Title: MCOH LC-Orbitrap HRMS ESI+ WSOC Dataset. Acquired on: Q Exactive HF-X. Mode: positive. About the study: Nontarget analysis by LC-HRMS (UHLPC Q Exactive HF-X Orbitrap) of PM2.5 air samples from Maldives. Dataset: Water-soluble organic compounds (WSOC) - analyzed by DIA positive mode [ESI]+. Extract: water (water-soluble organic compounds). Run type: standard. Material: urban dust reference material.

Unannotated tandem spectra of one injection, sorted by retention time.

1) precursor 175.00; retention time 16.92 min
51.023 : 13%; 53.039 : 9%; 63.023 : 33%; 64.031 : 7%; 65.039 : 60%; 77.041 : 8%; 79.059 : 8%; 93.038 : 13%; 95.053 : 10%; 105.046 : 10%; 111.044 : 8%; 121.028 : 58%; 121.039 : 36%; 133.028 : 24%; 135.044 : 30%; 149.023 : 100%; 150.027 : 10%; 163.039 : 64%

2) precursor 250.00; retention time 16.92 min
55.055 : 4%; 57.070 : 9%; 65.039 : 29%; 67.054 : 4%; 69.992 : 15%; 70.029 : 6%; 79.059 : 4%; 81.077 : 5%; 91.059 : 7%; 95.090 : 5%; 109.101 : 4%; 113.034 : 18%; 115.054 : 5%; 149.023 : 100%; 150.027 : 9%; 182.056 : 9%; 200.066 : 11%; 244.093 : 16%

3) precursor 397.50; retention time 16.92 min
55.054 : 21%; 57.070 : 15%; 59.061 : 100%; 67.054 : 23%; 69.070 : 13%; 71.086 : 11%; 79.059 : 21%; 81.077 : 26%; 91.059 : 31%; 93.074 : 15%; 95.090 : 21%; 98.987 : 9%; 105.071 : 20%; 107.087 : 11%; 109.101 : 12%; 115.054 : 8%; 119.085 : 12%; 128.062 : 9%

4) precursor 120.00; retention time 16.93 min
50.015 : 5%; 51.023 : 3%; 53.002 : 8%; 55.055 : 4%; 59.049 : 4%; 62.963 : 5%; 65.039 : 100%; 67.054 : 4%; 74.015 : 3%; 79.059 : 4%; 80.981 : 4%; 91.059 : 7%; 93.038 : 21%; 98.987 : 44%; 111.044 : 15%

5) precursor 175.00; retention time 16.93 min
50.015 : 7%; 51.023 : 13%; 53.039 : 9%; 63.023 : 34%; 65.039 : 60%; 77.041 : 8%; 79.059 : 7%; 93.038 : 12%; 95.053 : 10%; 105.046 : 10%; 111.044 : 8%; 121.028 : 55%; 121.039 : 33%; 133.028 : 23%; 135.044 : 29%; 149.023 : 100%; 150.027 : 9%; 163.039 : 64%

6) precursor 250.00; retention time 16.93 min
55.055 : 4%; 57.070 : 9%; 65.039 : 28%; 67.054 : 3%; 69.992 : 12%; 70.029 : 5%; 79.059 : 3%; 81.077 : 4%; 91.059 : 6%; 95.090 : 4%; 113.034 : 14%; 115.054 : 3%; 149.023 : 100%; 150.027 : 9%; 182.056 : 7%; 200.066 : 9%; 200.201 : 3%; 244.093 : 13%

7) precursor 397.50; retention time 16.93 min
55.055 : 22%; 57.070 : 16%; 59.061 : 100%; 67.054 : 25%; 69.070 : 14%; 71.086 : 13%; 79.059 : 24%; 81.077 : 27%; 91.059 : 37%; 93.074 : 18%; 95.090 : 22%; 98.988 : 15%; 105.071 : 25%; 107.087 : 12%; 109.101 : 14%; 119.086 : 15%; 128.062 : 11%; 129.070 : 10%

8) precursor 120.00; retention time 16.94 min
50.015 : 5%; 53.002 : 8%; 55.055 : 4%; 59.049 : 3%; 62.963 : 5%; 63.023 : 3%; 65.039 : 100%; 67.054 : 3%; 74.015 : 4%; 80.981 : 4%; 91.059 : 5%; 93.038 : 21%; 98.987 : 42%; 111.044 : 14%

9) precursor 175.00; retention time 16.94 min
50.015 : 8%; 51.023 : 15%; 53.039 : 8%; 63.023 : 35%; 65.039 : 60%; 77.041 : 8%; 88.082 : 7%; 93.038 : 13%; 95.053 : 9%; 105.046 : 9%; 111.044 : 8%; 121.028 : 55%; 121.040 : 34%; 133.028 : 23%; 135.044 : 28%; 149.023 : 100%; 150.027 : 8%; 163.039 : 57%

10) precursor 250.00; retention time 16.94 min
57.070 : 9%; 65.039 : 25%; 69.992 : 9%; 70.029 : 3%; 81.077 : 3%; 88.082 : 4%; 91.059 : 4%; 95.090 : 3%; 113.034 : 12%; 149.023 : 100%; 150.027 : 9%; 182.056 : 6%; 200.066 : 7%; 200.201 : 5%; 244.093 : 11%

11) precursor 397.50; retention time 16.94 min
55.055 : 22%; 57.070 : 15%; 59.061 : 100%; 67.054 : 24%; 69.070 : 14%; 71.086 : 14%; 79.059 : 24%; 81.077 : 27%; 91.059 : 36%; 93.074 : 18%; 95.090 : 21%; 98.988 : 17%; 105.071 : 24%; 107.087 : 12%; 109.101 : 13%; 115.054 : 9%; 119.086 : 14%; 128.062 : 10%

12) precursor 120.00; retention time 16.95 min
50.015 : 6%; 53.002 : 8%; 55.055 : 3%; 62.963 : 5%; 65.039 : 100%; 67.054 : 3%; 74.015 : 5%; 80.030 : 3%; 80.981 : 4%; 91.059 : 4%; 93.038 : 19%; 98.987 : 42%; 111.044 : 15%
